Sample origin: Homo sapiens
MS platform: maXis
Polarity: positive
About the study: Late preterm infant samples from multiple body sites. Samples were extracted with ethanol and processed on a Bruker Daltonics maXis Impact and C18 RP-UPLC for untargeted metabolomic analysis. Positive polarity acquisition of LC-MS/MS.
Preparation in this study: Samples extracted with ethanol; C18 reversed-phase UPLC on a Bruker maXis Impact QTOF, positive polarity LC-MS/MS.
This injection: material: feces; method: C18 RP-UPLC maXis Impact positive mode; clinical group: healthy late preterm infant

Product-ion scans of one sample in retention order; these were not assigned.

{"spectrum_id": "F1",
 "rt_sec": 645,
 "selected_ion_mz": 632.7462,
 "mz": [174.0727,203.0932,209.0322,232.1143,249.0629,319.1878,481.2338,505.3376,563.3766,621.4200,629.0953,629.4297,629.7695,630.0988],
 "h": [500,260,191,190,262,299,191,227,204,217,567,999,490,247]}

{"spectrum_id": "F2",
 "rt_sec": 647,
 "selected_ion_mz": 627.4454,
 "mz": [117.0914,155.0778,174.0710,175.1318,203.0946,232.1142,249.0633,319.1861,389.2559,447.2955,505.3326,563.3760,624.0354,625.5009],
 "h": [643,570,638,516,845,964,431,521,439,600,420,560,976,999]}

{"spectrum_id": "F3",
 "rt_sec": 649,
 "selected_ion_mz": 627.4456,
 "mz": [117.0933,155.0794,157.1214,174.0729,203.0940,232.1138,261.1344,319.1857,389.2527,447.2899,505.3331,563.3796,624.0363,625.5021],
 "h": [294,281,274,726,469,669,297,426,290,480,325,302,959,999]}

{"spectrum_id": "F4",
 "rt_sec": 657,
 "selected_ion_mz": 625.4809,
 "mz": [315.1548,345.2401,346.2409,393.9707,413.9767,455.9888,475.9922,477.9892,540.0058,541.0093,558.0154,622.0281,623.0307,625.4810],
 "h": [18,108,22,19,22,21,19,48,108,26,46,999,233,188]}

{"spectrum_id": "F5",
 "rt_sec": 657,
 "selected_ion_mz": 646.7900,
 "mz": [117.0914,174.0714,203.0940,232.1133,261.1353,317.1740,337.1076,389.2498,409.2695,447.2926,496.3311,505.3362,563.3753,621.4143],
 "h": [352,470,569,411,466,355,999,559,426,588,354,639,478,560]}

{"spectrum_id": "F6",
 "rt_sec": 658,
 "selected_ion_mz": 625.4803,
 "mz": [317.2086,331.9504,345.2401,346.2446,393.9706,413.9771,455.9834,475.9919,477.9903,540.0063,558.0172,622.0295,623.0322,625.4805],
 "h": [24,19,103,23,39,17,18,35,55,113,49,999,222,163]}

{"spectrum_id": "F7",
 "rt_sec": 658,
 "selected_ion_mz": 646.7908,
 "mz": [117.0921,174.0719,175.1334,203.0931,232.1146,261.1344,337.1061,380.2455,389.2482,438.2827,447.2929,505.3314,563.3820,621.4198],
 "h": [575,681,548,953,999,692,851,522,626,800,887,644,819,534]}

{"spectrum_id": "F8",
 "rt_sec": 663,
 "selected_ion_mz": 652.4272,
 "mz": [174.0714,203.0939,232.1145,247.0454,249.0623,307.1044,337.1051,365.1477,563.3785,597.3130,621.4214,648.7746,649.1124,649.4482],
 "h": [215,242,171,152,225,181,999,184,160,152,154,413,360,270]}

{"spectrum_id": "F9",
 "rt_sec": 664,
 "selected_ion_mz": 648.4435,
 "mz": [117.0916,174.0718,175.0718,203.0925,249.0610,255.2327,337.1037,389.2507,409.2658,447.2927,505.3342,563.3780,621.4139,648.4431],
 "h": [78,78,67,78,68,63,362,116,74,161,104,106,134,999]}

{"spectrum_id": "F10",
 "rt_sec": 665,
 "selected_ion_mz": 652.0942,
 "mz": [174.0712,203.0915,232.1140,249.0628,307.1049,337.1050,338.1094,563.3712,621.4214,648.4466,648.7781,649.1121,649.4516,649.5290],
 "h": [198,155,170,128,177,999,170,144,167,752,988,565,213,126]}

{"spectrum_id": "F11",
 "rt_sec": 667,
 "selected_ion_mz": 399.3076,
 "mz": [115.9633,145.1040,147.1177,159.0087,396.4191,397.4261,399.3065],
 "h": [43,45,42,41,142,41,999]}

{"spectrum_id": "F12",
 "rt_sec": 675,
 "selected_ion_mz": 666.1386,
 "mz": [117.0910,186.1238,232.1141,313.1991,380.2495,389.2538,409.2714,438.2915,447.2944,467.3079,505.3362,563.3796,621.4200,663.4659],
 "h": [602,517,836,636,559,975,544,698,859,668,851,775,999,574]}
